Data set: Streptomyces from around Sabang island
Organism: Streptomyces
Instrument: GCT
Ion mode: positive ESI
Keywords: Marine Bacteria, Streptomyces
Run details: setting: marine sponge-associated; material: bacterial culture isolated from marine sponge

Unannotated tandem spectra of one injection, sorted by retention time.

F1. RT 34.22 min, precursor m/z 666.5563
strong (>30%): 145.1245 289.2353
medium (5-30%): 146.1274 290.2389 361.2954 433.3551 505.4057 649.5222 650.5312 666.5628

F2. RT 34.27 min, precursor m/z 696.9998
strong (>30%): 117.0889 130.1542 273.1989 291.2165 302.2068 309.2754 311.2985 312.2953 331.2208 349.2627 389.2560 407.2951 447.2876 465.3436 465.4526 505.3354 563.3871 621.3923 679.4987 694.6069
medium (5-30%): 109.1174 115.0721 300.2238 317.6930 333.2116 350.2568 367.2680 387.2238 487.2998 494.2690 503.3141 523.3808 561.3723 564.3899 581.4238 619.4118

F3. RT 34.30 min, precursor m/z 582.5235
strong (>30%): 519.4752 520.4799 547.4727
medium (5-30%): 277.1752 463.4155 464.4159 521.4702 529.4610 548.4733 580.5847
weak (<5%): 530.4645

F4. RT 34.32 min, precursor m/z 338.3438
strong (>30%): 303.3032 338.3388
medium (5-30%): 100.0766 304.3144 321.3215 322.3184
weak (<5%): 96.0891 97.0744 102.0921 107.0749 109.1148 111.0806 112.1098 114.0902 121.0983 123.1075 125.1017 135.1039 139.1051 265.2505 266.2888 268.2598 275.2660 279.2166 282.2747 296.3054 303.8087 305.2683 315.0599 336.2171

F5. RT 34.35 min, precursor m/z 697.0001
strong (>30%): 102.1247 130.1572 262.1968 291.2148 309.2758 311.2839 312.2978 320.2401 371.2368 389.2455 390.2531 447.2906 448.2987 495.2524 505.3117 540.3990 545.3478 563.3807 614.4390 621.4105 622.4189 679.4822 680.4604 683.5308 694.4576 694.6053
medium (5-30%): 117.0926 118.0888 283.2564 291.7131 329.2227 407.3118 424.3032 444.8413 465.3779 503.3198

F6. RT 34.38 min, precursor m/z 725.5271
strong (>30%): 103.0657 242.2142 255.2523 267.1586 283.1590 287.2407 292.2766 293.2059 295.6882 319.2348 336.2509 341.3445 342.3526 355.2218 360.7405 369.3747 399.3580 421.2272 461.3644 465.3152 465.4226 546.5377 582.8462 609.4539 618.5863 685.4210 686.4303 693.5316 708.5591 709.5636 711.5804 712.5681 718.5008 722.5085 723.4879
medium (5-30%): 146.0732

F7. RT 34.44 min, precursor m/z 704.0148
strong (>30%): 341.3409 369.3681 385.3585 663.4522 701.5405
medium (5-30%): 128.1467 291.2253 297.3103 309.2290 311.3258 312.2821 319.2594 336.9295 339.7145 342.3431 355.7861 371.2552 375.2267 405.7604 424.8036 429.2811 439.2168 491.4635 497.3750 503.3104 519.4817 540.4373 541.4585 547.3362 569.8593 573.3956 603.3691 685.5231 694.9990 700.5533 701.7564

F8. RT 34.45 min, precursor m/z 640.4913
strong (>30%): 318.1595 622.4673 623.5037 638.5775
medium (5-30%): 93.0666 100.0759 110.0521 133.0842 146.0871 154.0810 259.1958 265.1758 270.0844 283.2528 291.2264 300.1526 309.1968 315.2856 341.3486 391.3085 393.3250 411.3062 412.2909 418.2069 431.3457 459.2776 468.4118 469.4424 485.4163 585.4976 589.5579 595.6774 599.5274 612.4774 624.5198 625.4958

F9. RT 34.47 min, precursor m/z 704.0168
strong (>30%): 311.3244 319.2643 369.3647 385.3576 427.4200 701.5415
medium (5-30%): 95.0913 100.0435 254.1443 284.2869 292.2233 309.1958 318.1800 331.2265 336.2530 341.3527 342.3349 349.2788 358.7673 370.3731 371.2698 372.0968 376.1269 378.3004 399.3710 420.0601 427.6682 447.3052 482.3759 485.4457 504.3038 559.3830 573.3608 684.5153 685.5027 694.9586

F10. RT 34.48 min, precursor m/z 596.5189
strong (>30%): 329.2993 579.4714 594.5938
medium (5-30%): 109.0950 275.2910 286.2436 294.6952 301.2720 328.1549 336.1943 341.3246 347.2897 359.3419 363.1618 371.2374 384.2671 385.3578 387.3394 392.3397 407.3909 414.3558 415.3857 422.3012 424.3353 441.3313 458.2564 467.4380 475.2910 479.4134 483.4139 517.4511 553.3944 560.4707 580.4604 593.5757 594.3805

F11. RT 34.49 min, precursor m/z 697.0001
strong (>30%): 262.1925 273.1935 283.2585 291.2088 311.2858 389.2494 447.2880 448.2825 505.3339 506.3277 563.3825 564.3635 621.3969 621.5577 679.4626 680.4648 683.5229 694.4329 694.6223 695.4790
medium (5-30%): 284.2628 302.2130 320.2371 339.8962 349.2476 367.2519 425.3137 458.4010 465.3439 487.3332 523.3857 528.2300 529.2407 545.3549 561.3655 603.4037

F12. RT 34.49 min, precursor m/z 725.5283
strong (>30%): 262.2560 276.1524 284.2700 301.7078 311.3190 335.2521 341.3397 369.3768 399.3724 426.3351 437.3245 499.3571 546.5204 663.4557 708.5766 709.5654 711.5634 712.5589 722.5159 723.4610 723.6048
medium (5-30%): 94.0589 257.2401 294.1866 339.2997 351.3544 358.2602 389.2742 442.2660 480.3170 546.6583 547.5401 567.4368 679.4246 710.5500 711.7858
